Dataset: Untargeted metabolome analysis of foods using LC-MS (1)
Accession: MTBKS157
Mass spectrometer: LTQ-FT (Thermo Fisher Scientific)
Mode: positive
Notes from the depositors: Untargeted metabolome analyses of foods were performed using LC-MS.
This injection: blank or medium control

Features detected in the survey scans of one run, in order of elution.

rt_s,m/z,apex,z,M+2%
4804,342.254,2.8e3,-,-
4806,271.209,4.0e3,-,-
4806,920.638,2.6e3,-,-
4808,313.237,2.7e3,-,-
4808,283.263,2.6e3,-,-
4810,297.242,5.3e3,-,-
4812,613.781,5.9e3,-,-
4812,424.930,3.0e3,-,-
4814,424.913,2.8e3,-,-
4814,271.209,2.7e3,-,-
4816,357.245,2.9e3,-,-
4816,365.272,2.9e3,-,-
4818,390.303,4.3e3,1,-
4818,552.405,3.8e3,-,-
4818,394.579,3.3e3,-,-
4818,283.263,2.8e3,-,-
4818,424.920,2.5e3,-,-
4818,329.232,2.4e3,-,-
4820,789.129,4.1e3,-,-
4820,295.226,2.4e3,-,-
4822,552.398,4.1e3,-,-
4822,413.233,2.7e3,-,-
4824,690.520,2.5e3,-,-
4824,552.418,2.4e3,-,-
4826,552.411,4.2e3,-,-
4826,269.211,2.6e3,-,-
4826,920.665,2.6e3,-,-
4826,378.248,2.6e3,-,-
4826,502.194,2.4e3,-,-
4828,344.269,2.3e3,-,-
4831,392.287,2.6e3,-,-
4833,394.574,4.0e3,-,-
4835,789.147,4.8e3,-,-
4835,424.934,4.0e3,-,-
4835,394.583,3.7e3,-,-
4835,1380.965,3.5e3,-,-
4835,1104.791,2.4e3,-,-
4837,342.253,2.9e3,-,-
4837,328.274,2.5e3,-,-
4841,295.226,2.8e3,-,-
4844,355.230,3.2e3,1,-
4844,345.282,2.9e3,-,-
4844,360.238,2.3e3,-,-
4845,789.174,5.2e3,-,-
4845,552.429,4.6e3,-,-
4845,424.946,3.6e3,-,-
4845,332.279,2.5e3,-,-
4850,283.263,2.4e3,-,-
4856,269.211,2.3e3,-,-
4858,1104.806,2.5e3,-,-
4860,552.419,3.9e3,-,-
4860,1380.989,3.1e3,-,-
4860,413.233,2.7e3,-,-
4860,283.263,2.5e3,-,-
4860,378.248,2.4e3,-,-
4865,360.274,3.9e3,-,-
4865,394.579,3.2e3,-,-
4867,552.407,4.0e3,-,-
4867,460.340,2.5e3,-,-
4867,399.253,2.4e3,-,-
4869,253.086,5.5e3,-,-
4869,392.287,2.8e3,-,-
4873,458.278,3.4e3,-,-
4873,920.697,2.5e3,-,-
4873,502.209,2.4e3,-,-
4875,789.172,4.6e3,-,-
4875,424.948,3.6e3,-,-
4877,249.206,2.6e3,-,-
4879,422.256,2.9e3,-,-
4879,502.189,2.7e3,-,-
4879,460.346,2.5e3,-,-
4881,253.086,5.4e3,-,-
4881,394.577,3.2e3,-,-
4883,283.263,3.5e3,-,-
4883,342.254,3.2e3,-,-
4885,311.221,5.9e3,1,-
4885,789.156,4.7e3,-,-
4885,394.587,3.4e3,-,-
4885,424.937,3.3e3,-,-
4885,920.678,2.7e3,-,-
4890,358.368,5.6e3,-,-
4890,552.390,4.0e3,-,-
4890,424.918,3.7e3,-,-
4890,360.274,3.3e3,1,-
4890,394.568,3.2e3,-,-
4890,1380.918,2.8e3,-,-
4890,460.327,2.7e3,-,-
4890,365.272,2.5e3,-,-
4890,281.247,2.4e3,-,-
4892,392.287,3.3e3,-,-
4892,249.206,2.9e3,-,-
4894,355.230,2.7e3,-,-
4898,253.086,5.3e3,-,-
4898,332.279,3.5e3,-,-
4900,690.536,5.3e3,-,-
4900,283.263,2.9e3,-,-
4900,328.248,2.4e3,-,-
4902,394.591,3.4e3,-,-
4904,297.242,5.6e3,1,19
4904,458.278,3.3e3,-,-
4904,342.254,3.2e3,-,-
4904,249.206,3.1e3,-,-
4909,394.587,3.3e3,-,-
4909,281.247,2.7e3,-,-
4909,314.341,2.7e3,-,-
4911,789.145,4.2e3,-,-
4911,360.274,3.1e3,1,-
4913,613.768,6.0e3,-,-
4913,690.486,5.8e3,-,-
4913,283.263,3.3e3,-,-
4915,789.185,4.0e3,-,-
4915,313.237,2.3e3,-,-
4917,552.431,4.1e3,-,-
4917,394.593,3.7e3,-,-
4917,424.947,3.5e3,-,-
4919,269.211,2.9e3,-,-
4919,502.208,2.4e3,-,-
4921,424.954,3.2e3,-,-
4921,281.247,3.2e3,-,-
4921,399.253,2.5e3,-,-
4923,613.787,5.9e3,-,-
4923,690.507,5.8e3,-,-
4923,789.144,4.7e3,-,-
4923,283.263,2.9e3,-,-
4923,377.291,2.4e3,-,-
4926,253.086,5.6e3,-,-
4926,552.420,4.5e3,-,-
4926,789.161,4.3e3,-,-
4926,424.941,3.5e3,-,-
4926,378.248,3.0e3,-,-
4926,460.353,2.3e3,-,-
4928,342.254,3.7e3,-,-
4928,920.691,2.9e3,-,-
4928,328.248,2.6e3,-,-
4928,394.587,2.4e3,-,-
4930,357.245,3.0e3,-,-
4932,311.221,5.5e3,-,-
4932,394.595,3.4e3,-,-
4932,345.282,2.7e3,1,-
4934,297.242,5.8e3,-,-
4934,424.955,2.4e3,-,-
4941,460.373,2.8e3,-,-
4943,613.855,2.6e3,-,-
4947,789.204,4.8e3,-,-
4947,424.959,3.8e3,-,-
4947,269.211,3.0e3,-,-
4947,329.232,2.7e3,-,-
4953,552.432,4.2e3,-,-
4953,360.274,3.5e3,-,-
4955,253.086,5.1e3,-,-
4957,283.263,3.5e3,1,-
4957,269.211,3.1e3,-,-
4959,1104.838,2.8e3,-,-
4959,920.720,2.7e3,-,-
4961,552.446,3.7e3,-,-
4961,313.237,2.5e3,-,-
4963,311.221,5.6e3,-,-
4963,422.257,2.6e3,-,-
4963,690.586,2.4e3,-,-
4966,458.278,3.4e3,-,-
4966,413.233,3.1e3,-,-
4968,373.240,5.5e3,-,-
4968,422.293,4.6e3,-,-
4968,1104.859,2.6e3,-,-
4970,1104.878,2.3e3,-,-
4970,431.243,2.3e3,-,-
4972,345.282,2.5e3,-,-
4972,502.220,2.3e3,-,-
4974,198.185,2.4e3,-,-
4976,377.291,3.5e3,-,-
4976,394.601,3.0e3,-,-
4978,311.221,5.7e3,-,-
4978,332.279,4.1e3,-,-
4978,355.230,2.4e3,1,-
4978,535.838,2.3e3,-,-
4980,789.213,4.6e3,-,-
4980,253.086,4.4e3,-,-
4980,552.455,4.0e3,-,-
4980,424.962,3.2e3,-,-
4982,381.243,5.4e3,-,-
4984,323.240,2.6e3,-,-
4986,377.291,3.7e3,-,-
4986,283.263,3.2e3,-,-
4986,378.212,2.8e3,-,-
4986,394.592,2.5e3,-,-
4988,311.221,5.9e3,1,-
4988,613.810,5.4e3,-,-
4988,789.174,4.4e3,-,-
4988,552.430,3.7e3,-,-
4988,424.949,3.4e3,-,-
4988,1381.024,3.4e3,-,-
4988,422.256,2.7e3,-,-
4988,399.253,2.6e3,-,-
4988,460.360,2.4e3,-,-
4990,458.278,3.5e3,-,-
4990,328.274,2.4e3,-,-
4992,281.247,3.1e3,-,-
4994,392.287,2.9e3,-,-
4996,690.573,6.0e3,-,-
4996,789.226,4.7e3,-,-
